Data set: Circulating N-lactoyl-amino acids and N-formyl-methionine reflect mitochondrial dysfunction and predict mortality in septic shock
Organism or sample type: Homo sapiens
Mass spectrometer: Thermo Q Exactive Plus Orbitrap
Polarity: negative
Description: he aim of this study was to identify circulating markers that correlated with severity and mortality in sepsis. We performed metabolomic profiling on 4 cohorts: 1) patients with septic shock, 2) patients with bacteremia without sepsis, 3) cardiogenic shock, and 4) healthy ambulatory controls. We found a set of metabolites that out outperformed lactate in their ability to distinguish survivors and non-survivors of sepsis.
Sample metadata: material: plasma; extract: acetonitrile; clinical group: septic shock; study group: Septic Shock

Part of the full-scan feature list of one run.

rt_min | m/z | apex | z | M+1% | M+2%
3.23 | 214.028 | 1.9e5 | - | - | -
3.23 | 138.056 | 1.7e5 | - | - | -
3.23 | 284.775 | 1.6e5 | - | - | -
3.23 | 132.900 | 1.6e5 | - | - | -
3.23 | 371.105 | 1.3e5 | - | - | -
3.23 | 197.068 | 1.3e5 | - | - | -
3.23 | 212.839 | 1.2e5 | - | - | -
3.23 | 479.301 | 1.2e5 | - | - | -
3.23 | 110.025 | 1.1e5 | - | - | -
3.23 | 622.331 | 1.1e5 | - | - | -
3.23 | 135.971 | 9.1e4 | - | - | -
3.23 | 302.065 | 8.8e4 | - | - | -
3.23 | 329.153 | 8.5e4 | - | - | -
3.23 | 172.830 | 7.3e4 | - | - | -
3.23 | 200.986 | 7.1e4 | - | - | -
3.23 | 171.832 | 6.8e4 | - | - | -
3.23 | 257.151 | 6.6e4 | - | - | -
3.23 | 289.003 | 5.6e4 | - | - | -
3.23 | 182.032 | 5.1e4 | - | - | -
3.25 | 217.027 | 9.1e5 | 1 | 10 | 28
3.25 | 213.017 | 6.2e5 | - | - | -
3.25 | 110.899 | 3.2e5 | - | - | -
3.25 | 473.156 | 2.2e5 | 1 | 28 | -
3.25 | 266.804 | 2.1e5 | - | - | -
3.25 | 134.061 | 1.9e5 | - | - | -
3.25 | 169.834 | 1.5e5 | - | - | -
3.25 | 359.063 | 1.3e5 | - | - | -
3.25 | 167.837 | 1.3e5 | - | - | -
3.25 | 158.939 | 1.3e5 | - | - | -
3.25 | 137.892 | 1.2e5 | - | - | -
3.25 | 181.040 | 1.2e5 | - | - | -
3.25 | 291.084 | 1.2e5 | - | - | -
3.25 | 170.833 | 1.1e5 | - | - | -
3.25 | 146.061 | 1.1e5 | - | - | -
3.25 | 286.772 | 1.1e5 | - | - | -
3.25 | 175.001 | 1.0e5 | - | - | -
3.25 | 673.326 | 9.2e4 | - | - | -
3.25 | 257.044 | 7.9e4 | - | - | -
3.25 | 412.216 | 7.6e4 | - | - | -
3.25 | 342.078 | 6.9e4 | - | - | -
3.25 | 273.057 | 6.0e4 | - | - | -
3.25 | 191.011 | 5.6e4 | - | - | -
3.25 | 80.917 | 5.6e4 | - | - | -
3.25 | 565.301 | 5.4e4 | - | - | -
3.27 | 239.093 | 8.9e5 | 1 | 15 | -
3.27 | 163.040 | 8.9e5 | - | - | -
3.27 | 552.132 | 8.5e5 | 1 | 22 | 36
3.27 | 263.064 | 7.6e5 | - | - | -
3.27 | 313.120 | 6.2e5 | 1 | 21 | -
3.27 | 255.056 | 6.2e5 | - | - | -
3.27 | 255.135 | 5.9e5 | 1 | 15 | -
3.27 | 243.135 | 5.6e5 | 1 | 13 | -
3.27 | 464.302 | 5.5e5 | - | - | -
3.27 | 608.352 | 3.6e5 | 1 | 26 | -
3.27 | 211.061 | 3.6e5 | - | - | -
3.27 | 389.137 | 3.0e5 | 1 | 20 | -
3.27 | 186.041 | 2.7e5 | - | - | -
3.27 | 222.029 | 2.6e5 | - | - | -
3.27 | 164.840 | 2.5e5 | - | - | -
3.27 | 113.049 | 2.2e5 | - | - | -
3.27 | 188.093 | 2.2e5 | - | - | -
3.27 | 193.035 | 2.0e5 | - | - | -
3.27 | 243.077 | 1.9e5 | - | - | -
3.27 | 416.248 | 1.6e5 | - | - | -
3.27 | 245.062 | 1.5e5 | - | - | -
3.27 | 625.359 | 1.5e5 | - | - | -
3.27 | 119.050 | 1.4e5 | - | - | -
3.27 | 304.003 | 1.3e5 | - | - | -
3.27 | 439.226 | 1.2e5 | - | - | -
3.27 | 326.759 | 1.1e5 | - | - | -
3.27 | 563.286 | 1.1e5 | - | - | -
3.27 | 257.176 | 9.4e4 | - | - | -
3.27 | 224.026 | 8.7e4 | - | - | -
3.27 | 225.065 | 8.4e4 | - | - | -
3.27 | 284.112 | 8.4e4 | - | - | -
3.27 | 186.077 | 8.1e4 | - | - | -
3.27 | 162.023 | 8.0e4 | - | - | -
3.27 | 158.003 | 7.5e4 | - | - | -
3.27 | 149.987 | 7.5e4 | - | - | -
3.27 | 458.258 | 6.6e4 | - | - | -
3.27 | 215.033 | 5.9e4 | - | - | -
3.27 | 387.166 | 5.7e4 | - | - | -
3.28 | 135.045 | 8.6e5 | 1 | 8 | -
3.28 | 190.054 | 8.3e5 | 1 | 9 | -
3.28 | 621.328 | 3.1e5 | - | - | -
3.28 | 190.051 | 2.7e5 | - | - | -
3.28 | 134.037 | 2.3e5 | - | - | -
3.28 | 501.299 | 2.2e5 | 1 | 35 | -
3.28 | 231.028 | 1.8e5 | - | - | -
3.28 | 293.176 | 1.7e5 | - | - | -
3.28 | 193.062 | 1.6e5 | - | - | -
3.28 | 343.995 | 1.5e5 | - | - | -
3.28 | 478.317 | 1.5e5 | 1 | 43 | -
3.28 | 233.039 | 1.4e5 | - | - | -
3.28 | 329.161 | 1.4e5 | - | - | -
3.28 | 197.046 | 1.4e5 | - | - | -
3.28 | 275.036 | 1.3e5 | - | - | -
3.28 | 174.964 | 1.3e5 | - | - | -
3.28 | 595.385 | 1.2e5 | 1 | 37 | -
3.28 | 134.865 | 1.1e5 | - | - | -
3.28 | 149.025 | 1.1e5 | - | - | -
3.28 | 292.071 | 1.1e5 | - | - | -
3.28 | 166.836 | 1.1e5 | - | - | -
3.28 | 550.245 | 1.0e5 | - | - | -
3.28 | 272.795 | 1.0e5 | - | - | -
3.28 | 243.028 | 9.8e4 | - | - | -
3.28 | 175.098 | 8.9e4 | - | - | -
3.28 | 300.068 | 8.2e4 | - | - | -
3.28 | 278.975 | 8.0e4 | - | - | -
3.28 | 323.077 | 7.9e4 | - | - | -
3.28 | 793.249 | 7.6e4 | - | - | -
3.28 | 172.098 | 7.4e4 | - | - | -
3.28 | 397.151 | 7.0e4 | - | - | -
3.28 | 233.025 | 6.5e4 | - | - | -
3.28 | 258.992 | 6.2e4 | - | - | -
3.28 | 277.096 | 5.2e4 | - | - | -
3.30 | 208.935 | 8.4e5 | - | - | -
3.30 | 315.042 | 3.8e5 | - | - | -
3.30 | 220.971 | 3.1e5 | - | - | -
3.30 | 197.808 | 2.8e5 | - | - | -
3.30 | 162.842 | 2.7e5 | - | - | -
3.30 | 132.868 | 2.1e5 | - | - | -
3.30 | 414.232 | 2.0e5 | - | - | -
3.30 | 195.811 | 1.9e5 | - | - | -
3.30 | 199.805 | 1.7e5 | - | - | -
3.30 | 605.333 | 1.5e5 | - | - | -
3.30 | 497.268 | 8.4e4 | - | - | -
3.30 | 271.041 | 8.3e4 | - | - | -
3.30 | 321.001 | 6.6e4 | - | - | -
3.30 | 132.946 | 6.2e4 | - | - | -
3.30 | 253.942 | 6.1e4 | - | - | -
3.32 | 200.035 | 6.8e5 | - | - | -
3.32 | 198.954 | 5.5e5 | - | - | -
3.32 | 267.035 | 5.0e5 | - | - | -
3.32 | 330.919 | 4.2e5 | 1 | 24 | 41
3.32 | 252.942 | 3.3e5 | - | - | -
3.32 | 210.932 | 3.1e5 | - | - | -
3.32 | 202.032 | 2.5e5 | - | - | -
3.32 | 209.033 | 2.5e5 | - | - | -
3.32 | 312.909 | 2.0e5 | 1 | 21 | 39
3.32 | 173.057 | 1.8e5 | - | - | -
3.32 | 276.978 | 1.7e5 | - | - | -
3.32 | 222.968 | 1.5e5 | - | - | -
3.32 | 254.939 | 1.3e5 | - | - | -
3.32 | 213.046 | 9.9e4 | - | - | -
3.32 | 266.039 | 9.0e4 | - | - | -
3.32 | 264.626 | 8.4e4 | - | - | -
3.32 | 211.031 | 8.2e4 | - | - | -
3.32 | 107.050 | 6.5e4 | - | - | -
3.32 | 384.082 | 6.2e4 | - | - | -
3.34 | 160.842 | 4.0e5 | - | - | -
3.34 | 162.839 | 3.7e5 | - | - | -
3.34 | 211.049 | 3.2e5 | - | - | -
3.34 | 258.921 | 2.0e5 | - | - | -
3.34 | 197.958 | 1.2e5 | - | - | -
3.34 | 329.923 | 1.0e5 | - | - | -
3.34 | 348.089 | 8.8e4 | - | - | -
3.34 | 209.934 | 8.4e4 | - | - | -
3.34 | 234.931 | 8.4e4 | - | - | -
3.34 | 276.932 | 7.1e4 | - | - | -
3.34 | 277.090 | 7.1e4 | - | - | -
3.34 | 257.925 | 5.4e4 | - | - | -
3.36 | 346.093 | 2.3e5 | - | - | -
3.36 | 310.116 | 2.0e5 | - | - | -
3.36 | 313.070 | 1.4e5 | - | - | -
3.36 | 477.214 | 4.1e4 | - | - | -
3.38 | 367.055 | 9.1e4 | - | - | -
3.38 | 259.921 | 5.1e4 | - | - | -
3.38 | 200.951 | 3.4e4 | - | - | -
3.40 | 305.099 | 3.8e4 | - | - | -
3.42 | 245.078 | 3.6e5 | - | - | -
3.42 | 288.000 | 4.9e4 | - | - | -
3.42 | 339.089 | 4.8e4 | - | - | -
3.42 | 330.997 | 3.7e4 | - | - | -
3.42 | 144.012 | 3.3e4 | - | - | -
3.42 | 385.028 | 3.2e4 | - | - | -
3.44 | 253.019 | 8.7e5 | - | - | -
3.44 | 149.045 | 2.3e5 | - | - | -
3.44 | 288.996 | 2.1e5 | 1 | 15 | 39
3.44 | 252.023 | 2.0e5 | - | - | -
3.44 | 114.031 | 1.7e5 | - | - | -
3.44 | 281.070 | 1.2e5 | - | - | -
3.44 | 235.009 | 8.3e4 | - | - | -
3.44 | 410.291 | 7.4e4 | - | - | -
3.44 | 158.119 | 5.6e4 | - | - | -
3.44 | 285.056 | 4.4e4 | - | - | -
3.44 | 344.190 | 4.1e4 | - | - | -
3.44 | 248.024 | 4.0e4 | - | - | -
3.44 | 195.011 | 3.0e4 | - | - | -
3.46 | 305.055 | 2.7e5 | 1 | 17 | 36
3.46 | 307.084 | 2.2e5 | - | - | -
3.46 | 193.013 | 9.4e4 | - | - | -
3.46 | 97.005 | 7.9e4 | - | - | -
3.46 | 175.042 | 6.9e4 | - | - | -
3.46 | 306.088 | 5.3e4 | - | - | -
3.46 | 408.275 | 4.7e4 | - | - | -
3.46 | 203.033 | 4.0e4 | - | - | -
3.46 | 192.998 | 3.3e4 | - | - | -
3.48 | 89.025 | 9.4e5 | - | - | -
3.48 | 293.055 | 2.6e5 | - | - | -
3.48 | 257.078 | 2.2e5 | - | - | -
3.48 | 337.168 | 1.1e5 | 2 | 58 | -
3.48 | 295.052 | 7.7e4 | - | - | -
3.48 | 167.021 | 5.9e4 | - | - | -
3.48 | 232.925 | 5.7e4 | - | - | -
3.48 | 135.012 | 4.9e4 | - | - | -
3.48 | 128.892 | 4.0e4 | - | - | -
3.48 | 130.889 | 3.5e4 | - | - | -
3.53 | 293.105 | 1.0e5 | - | - | -
3.53 | 151.040 | 9.2e4 | - | - | -
3.53 | 663.231 | 8.4e4 | 1 | 46 | -
3.53 | 411.108 | 7.3e4 | - | - | -
3.55 | 215.015 | 3.3e5 | - | - | -
3.55 | 619.289 | 2.2e5 | 1 | 38 | -
3.55 | 332.077 | 1.3e5 | - | - | -
3.55 | 217.012 | 1.1e5 | - | - | -
3.55 | 599.321 | 1.1e5 | 1 | 34 | -
3.55 | 386.201 | 7.1e4 | - | - | -
3.55 | 296.100 | 5.8e4 | - | - | -
3.55 | 295.609 | 3.1e4 | - | - | -
3.57 | 597.305 | 9.2e4 | - | - | -
3.57 | 458.259 | 5.1e4 | - | - | -
3.57 | 334.074 | 4.7e4 | - | - | -
3.57 | 384.185 | 4.2e4 | - | - | -
3.59 | 739.803 | 2.7e5 | 1 | 20 | 33
3.59 | 278.129 | 1.2e5 | - | - | -
3.59 | 180.053 | 8.7e4 | - | - | -
3.59 | 595.289 | 8.3e4 | - | - | -
3.59 | 241.037 | 3.2e4 | - | - | -
3.61 | 195.087 | 9.1e5 | 1 | 7 | -
3.61 | 279.126 | 5.5e5 | 1 | 11 | -
3.61 | 178.072 | 8.5e4 | - | - | -
3.61 | 293.066 | 4.5e4 | - | - | -
3.63 | 336.160 | 4.3e5 | 2 | 33 | -
3.63 | 100.946 | 4.6e4 | - | - | -
3.63 | 432.243 | 4.6e4 | - | - | -
3.65 | 243.135 | 7.5e5 | 1 | 11 | -
3.65 | 262.620 | 3.8e5 | 2 | 33 | -
3.65 | 202.064 | 2.1e5 | - | - | -
3.65 | 428.112 | 1.9e5 | 1 | 22 | 30
3.65 | 114.038 | 1.5e5 | - | - | -
3.65 | 526.248 | 1.3e5 | 1 | 36 | -
3.65 | 430.227 | 7.3e4 | - | - | -
3.65 | 838.005 | 5.6e4 | - | - | -
3.65 | 695.332 | 4.4e4 | - | - | -
3.65 | 139.985 | 3.5e4 | - | - | -
3.65 | 301.982 | 3.5e4 | - | - | -
3.65 | 610.368 | 2.9e4 | - | - | -
3.67 | 252.088 | 6.0e5 | 1 | 12 | -
3.67 | 611.380 | 4.0e5 | 1 | 35 | 9
3.67 | 264.626 | 3.5e5 | 2 | 32 | -
3.67 | 87.973 | 3.4e5 | - | - | -
3.67 | 281.617 | 1.0e5 | - | - | -
3.67 | 197.973 | 9.8e4 | - | - | -
3.67 | 550.246 | 8.6e4 | - | - | -
3.67 | 335.102 | 4.6e4 | - | - | -
3.67 | 168.989 | 2.9e4 | - | - | -
3.69 | 462.177 | 2.2e5 | 1 | 30 | -
3.69 | 193.979 | 1.6e5 | - | - | -
3.69 | 516.098 | 1.3e5 | - | - | -
3.69 | 145.062 | 1.3e5 | - | - | -
3.69 | 358.170 | 9.3e4 | - | - | -
3.69 | 335.135 | 8.6e4 | - | - | -
3.69 | 106.923 | 7.4e4 | - | - | -
3.69 | 425.157 | 6.6e4 | - | - | -
3.69 | 429.242 | 5.0e4 | - | - | -
3.69 | 477.186 | 4.5e4 | - | - | -
3.69 | 330.481 | 3.6e4 | - | - | -
3.69 | 498.990 | 3.4e4 | - | - | -
3.69 | 127.051 | 3.0e4 | - | - | -
3.69 | 837.007 | 2.9e4 | 3 | 126 | -
3.71 | 168.030 | 6.9e5 | - | - | -
3.71 | 162.839 | 4.9e5 | - | - | -
3.71 | 160.842 | 4.3e5 | - | - | -
3.71 | 198.954 | 3.9e5 | - | - | -
3.71 | 195.976 | 2.0e5 | - | - | -
3.71 | 89.970 | 2.0e5 | - | - | -
3.71 | 195.811 | 1.7e5 | - | - | -
3.71 | 144.970 | 1.4e5 | - | - | -
3.71 | 197.958 | 9.3e4 | - | - | -
3.71 | 647.236 | 7.2e4 | - | - | -
3.71 | 326.088 | 6.8e4 | - | - | -
3.71 | 108.920 | 6.2e4 | - | - | -
3.71 | 271.626 | 5.1e4 | - | - | -
3.71 | 314.082 | 4.6e4 | - | - | -
3.71 | 694.667 | 4.2e4 | - | - | -
3.71 | 366.976 | 4.1e4 | - | - | -
3.71 | 696.664 | 3.2e4 | - | - | -
3.71 | 354.986 | 2.9e4 | - | - | -
3.73 | 72.943 | 7.2e5 | - | - | -
3.73 | 70.946 | 6.7e5 | - | - | -
3.73 | 112.999 | 4.9e5 | - | - | -
3.73 | 117.019 | 4.5e5 | - | - | -
3.73 | 142.973 | 4.0e5 | - | - | -
3.73 | 140.976 | 4.0e5 | - | - | -
3.73 | 337.168 | 3.0e5 | 2 | 36 | -
3.73 | 201.113 | 2.4e5 | - | - | -
3.73 | 74.940 | 1.5e5 | - | - | -
3.73 | 105.019 | 1.3e5 | - | - | -
3.73 | 288.778 | 1.3e5 | - | - | -
3.73 | 273.171 | 1.2e5 | - | - | -
3.73 | 353.091 | 1.2e5 | - | - | -
3.73 | 125.946 | 1.1e5 | - | - | -
3.73 | 175.098 | 1.0e5 | - | - | -
3.73 | 99.926 | 1.0e5 | - | - | -
3.73 | 123.949 | 9.9e4 | - | - | -
3.73 | 363.645 | 7.3e4 | - | - | -
3.73 | 273.125 | 7.2e4 | - | - | -
3.73 | 206.034 | 6.5e4 | - | - | -
3.73 | 94.995 | 6.3e4 | - | - | -
3.73 | 157.051 | 6.2e4 | - | - | -
3.73 | 194.989 | 5.6e4 | - | - | -
3.73 | 150.056 | 4.9e4 | - | - | -
3.73 | 284.268 | 4.2e4 | - | - | -
3.73 | 88.041 | 3.4e4 | - | - | -
3.75 | 130.974 | 1.0e6 | - | - | -
3.75 | 460.271 | 9.7e5 | 1 | 25 | -
3.75 | 166.018 | 8.7e5 | - | - | -
3.75 | 102.020 | 7.0e5 | - | - | -
3.75 | 151.007 | 6.2e5 | - | - | -
3.75 | 196.029 | 5.0e5 | - | - | -
3.75 | 158.082 | 4.2e5 | - | - | -
3.75 | 116.035 | 3.6e5 | - | - | -
3.75 | 128.035 | 3.3e5 | - | - | -
3.75 | 257.176 | 3.2e5 | - | - | -
3.75 | 145.051 | 3.0e5 | - | - | -
3.75 | 77.016 | 2.6e5 | - | - | -
3.75 | 79.957 | 2.4e5 | - | - | -
3.75 | 127.015 | 2.2e5 | - | - | -
3.75 | 217.035 | 2.0e5 | - | - | -
3.75 | 159.066 | 1.5e5 | - | - | -
3.75 | 119.045 | 1.4e5 | - | - | -
3.75 | 144.992 | 1.4e5 | - | - | -
3.75 | 173.082 | 1.4e5 | - | - | -
3.75 | 188.093 | 1.2e5 | - | - | -
3.75 | 174.077 | 1.2e5 | - | - | -
3.75 | 167.066 | 1.2e5 | - | - | -
3.75 | 297.061 | 9.3e4 | - | - | -
3.75 | 136.863 | 7.8e4 | - | - | -
3.75 | 173.036 | 5.3e4 | - | - | -
3.77 | 101.025 | 1.0e6 | - | - | -
3.77 | 73.030 | 9.6e5 | - | - | -
3.77 | 107.062 | 7.9e5 | - | - | -
3.77 | 144.030 | 7.9e5 | - | - | -
3.77 | 129.056 | 6.7e5 | - | - | -
3.77 | 217.096 | 6.0e5 | - | - | -
3.77 | 145.014 | 5.3e5 | - | - | -
3.77 | 105.053 | 5.1e5 | - | - | -
3.77 | 327.072 | 4.4e5 | - | - | -
3.77 | 147.066 | 4.4e5 | - | - | -
3.77 | 159.030 | 4.4e5 | - | - | -
3.77 | 234.081 | 4.3e5 | - | - | -
3.77 | 249.122 | 4.0e5 | - | - | -
3.77 | 88.004 | 4.0e5 | - | - | -
3.77 | 142.051 | 3.8e5 | - | - | -
3.77 | 246.103 | 3.7e5 | - | - | -
3.77 | 180.034 | 3.4e5 | - | - | -
3.77 | 214.077 | 3.0e5 | - | - | -
3.77 | 260.096 | 2.8e5 | - | - | -
3.77 | 94.981 | 2.7e5 | - | - | -
3.77 | 152.002 | 2.4e5 | - | - | -
3.77 | 144.067 | 2.3e5 | - | - | -
3.77 | 231.992 | 2.1e5 | - | - | -
3.77 | 170.082 | 2.0e5 | - | - | -
3.77 | 129.036 | 1.8e5 | - | - | -
3.77 | 253.083 | 1.8e5 | - | - | -
3.77 | 130.051 | 1.7e5 | - | - | -
3.77 | 186.114 | 1.6e5 | - | - | -
3.77 | 167.046 | 1.5e5 | - | - | -
3.77 | 187.098 | 1.5e5 | - | - | -
3.77 | 183.139 | 1.4e5 | - | - | -
3.77 | 433.044 | 1.4e5 | - | - | -
3.77 | 170.028 | 1.4e5 | - | - | -
3.77 | 111.045 | 1.3e5 | - | - | -
3.77 | 865.265 | 1.3e5 | 1 | 57 | -
3.77 | 143.035 | 1.2e5 | - | - | -
3.77 | 260.017 | 1.2e5 | - | - | -
3.77 | 523.291 | 1.2e5 | - | - | -
3.77 | 208.061 | 1.2e5 | - | - | -
3.77 | 112.015 | 1.0e5 | - | - | -
3.77 | 162.023 | 1.0e5 | - | - | -
3.77 | 279.233 | 7.5e4 | - | - | -
3.77 | 333.119 | 6.7e4 | - | - | -
3.77 | 127.040 | 6.2e4 | - | - | -
3.77 | 116.072 | 5.5e4 | - | - | -
3.79 | 345.155 | 8.0e5 | 1 | 24 | -
3.79 | 195.033 | 6.7e5 | - | - | -
3.79 | 115.040 | 6.6e5 | - | - | -
3.79 | 221.029 | 5.3e5 | - | - | -
3.79 | 251.129 | 4.3e5 | 1 | 14 | -
3.79 | 236.103 | 4.2e5 | - | - | -
3.79 | 330.919 | 3.7e5 | 1 | 23 | 41
3.79 | 116.077 | 3.5e5 | - | - | -
3.79 | 177.023 | 3.3e5 | - | - | -
3.79 | 255.114 | 3.2e5 | - | - | -
3.79 | 72.993 | 2.7e5 | - | - | -
3.79 | 161.063 | 2.7e5 | - | - | -
3.79 | 100.004 | 2.6e5 | - | - | -
3.79 | 279.126 | 2.5e5 | - | - | -
3.79 | 469.161 | 2.4e5 | - | - | -
